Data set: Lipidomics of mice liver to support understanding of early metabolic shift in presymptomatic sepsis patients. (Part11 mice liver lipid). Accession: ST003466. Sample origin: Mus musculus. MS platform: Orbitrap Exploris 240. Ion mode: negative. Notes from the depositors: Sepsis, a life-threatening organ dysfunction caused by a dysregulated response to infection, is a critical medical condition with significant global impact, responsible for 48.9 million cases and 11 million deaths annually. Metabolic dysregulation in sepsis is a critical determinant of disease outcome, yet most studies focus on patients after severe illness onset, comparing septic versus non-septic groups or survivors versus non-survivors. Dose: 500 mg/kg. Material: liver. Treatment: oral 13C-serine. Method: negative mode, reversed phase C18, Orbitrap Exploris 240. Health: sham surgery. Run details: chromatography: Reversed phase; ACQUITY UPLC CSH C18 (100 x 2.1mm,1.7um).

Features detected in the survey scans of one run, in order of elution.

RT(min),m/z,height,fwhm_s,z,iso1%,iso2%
13.20,1030.189,2.2e5,4,-,-,-
13.20,1115.211,2.2e5,4,-,-,-
13.20,1063.136,1.9e5,6,-,-,-
13.20,1061.137,1.8e5,6,-,-,-
13.20,421.226,1.6e5,14,-,-,-
13.20,430.859,9.2e4,156,-,-,-
13.21,1221.215,3.3e5,5,1,61,-
13.21,508.876,3.0e5,89,-,-,-
13.21,893.154,2.6e5,7,-,-,-
13.21,636.557,1.8e5,5,-,-,-
13.21,232.915,1.7e5,29,-,-,-
13.21,492.361,1.3e5,14,-,-,-
13.21,832.607,1.1e5,6,-,-,-
13.22,1001.170,3.9e5,4,1,100,-
13.22,707.528,2.2e5,3,-,-,-
13.22,1006.168,1.1e5,7,-,-,-
13.23,1185.734,3.2e5,5,1,64,-
13.23,991.204,1.9e5,3,1,91,81
13.23,652.544,1.4e5,4,-,-,-
13.24,662.573,2.0e5,5,-,-,-
13.24,221.842,1.2e5,15,-,-,-
13.25,502.137,1.3e5,11,1,27,-
13.25,543.224,6.8e4,11,-,-,-
13.26,252.996,1.7e5,16,-,-,-
13.26,911.647,1.4e5,5,1,41,-
13.27,862.557,3.7e5,5,1,65,18
13.27,820.585,1.9e5,5,1,77,-
13.27,492.109,9.8e4,13,-,-,-
13.27,1161.217,9.8e4,3,1,106,106
13.27,992.515,6.9e4,5,1,92,-
13.27,507.293,6.2e4,20,-,-,-
13.27,998.532,5.9e4,3,-,-,-
13.28,930.545,1.8e5,4,1,47,-
13.28,608.330,1.6e5,15,-,-,-
13.28,924.528,1.3e5,4,1,48,-
13.28,885.631,1.1e5,5,1,48,-
13.28,852.528,8.7e4,5,-,-,-
13.28,1060.503,8.2e4,4,-,-,-
13.28,449.312,6.9e4,7,-,-,-
13.30,970.192,2.2e5,4,-,-,-
13.30,1005.168,2.1e5,4,-,-,-
13.30,535.288,8.9e4,21,-,-,-
13.30,875.686,8.5e4,4,-,-,-
13.30,1157.183,7.0e4,7,-,-,-
13.30,1211.157,6.7e4,7,-,-,-
13.30,467.189,6.3e4,8,-,-,-
13.30,204.957,6.1e4,5,-,-,-
13.31,494.106,7.3e4,18,-,-,-
13.31,852.657,7.2e4,5,-,-,-
13.31,1214.154,6.9e4,6,-,-,-
13.32,565.281,1.7e5,22,-,-,-
13.32,254.956,7.0e4,20,-,-,-
13.33,892.643,1.6e5,5,1,67,-
13.33,678.556,9.8e4,5,1,66,-
13.33,705.578,6.1e4,3,-,-,-
13.34,688.588,1.4e5,4,-,-,-
13.35,599.528,9.9e4,12,-,-,-
13.35,205.840,7.6e4,17,-,-,-
13.35,566.283,7.4e4,13,-,-,-
13.36,424.911,1.1e5,22,-,-,-
13.36,452.922,1.1e5,14,-,-,-
13.37,1088.155,3.0e5,5,1,93,86
13.37,609.557,2.1e5,10,1,58,-
13.37,626.548,1.1e5,9,1,43,-
13.37,677.545,1.0e5,9,-,-,-
13.37,212.911,9.4e4,20,-,-,-
13.37,261.892,9.2e4,18,-,-,-
13.37,702.810,8.0e4,8,-,-,-
13.38,1118.208,3.1e5,5,-,-,-
13.38,771.574,2.7e5,4,1,34,-
13.38,937.110,1.4e5,4,1,37,-
13.38,846.621,1.3e5,5,1,57,-
13.38,207.976,1.1e5,13,-,-,-
13.38,838.558,1.1e5,3,-,-,-
13.38,935.111,9.6e4,6,-,-,-
13.38,600.531,6.0e4,4,-,-,-
13.38,616.224,5.9e4,15,-,-,-
13.39,828.590,2.9e5,4,1,46,37
13.39,1084.148,1.9e5,4,-,-,-
13.39,1233.194,1.5e5,5,1,44,-
13.39,936.112,1.3e5,6,-,-,-
13.39,846.563,1.2e5,4,-,-,-
13.39,204.974,1.2e5,16,-,-,-
13.39,207.837,9.4e4,21,-,-,-
13.39,215.868,7.3e4,10,-,-,-
13.39,299.919,6.9e4,7,-,-,-
13.39,1156.188,6.6e4,11,-,-,-
13.39,255.822,6.4e4,14,-,-,-
13.39,598.854,6.1e4,15,-,-,-
13.40,1063.137,3.7e5,5,1,62,50
13.40,607.328,3.7e5,23,-,-,-
13.40,1231.201,3.0e5,7,-,-,-
13.40,1086.137,2.8e5,6,1,74,-
13.40,1061.138,2.6e5,5,1,99,-
13.40,1085.136,2.5e5,5,-,-,-
13.40,870.562,2.4e5,3,1,53,-
13.40,1229.204,2.1e5,6,-,-,-
13.40,843.658,1.9e5,5,-,-,-
13.40,792.611,1.4e5,5,-,-,-
13.40,938.550,1.1e5,3,-,-,-
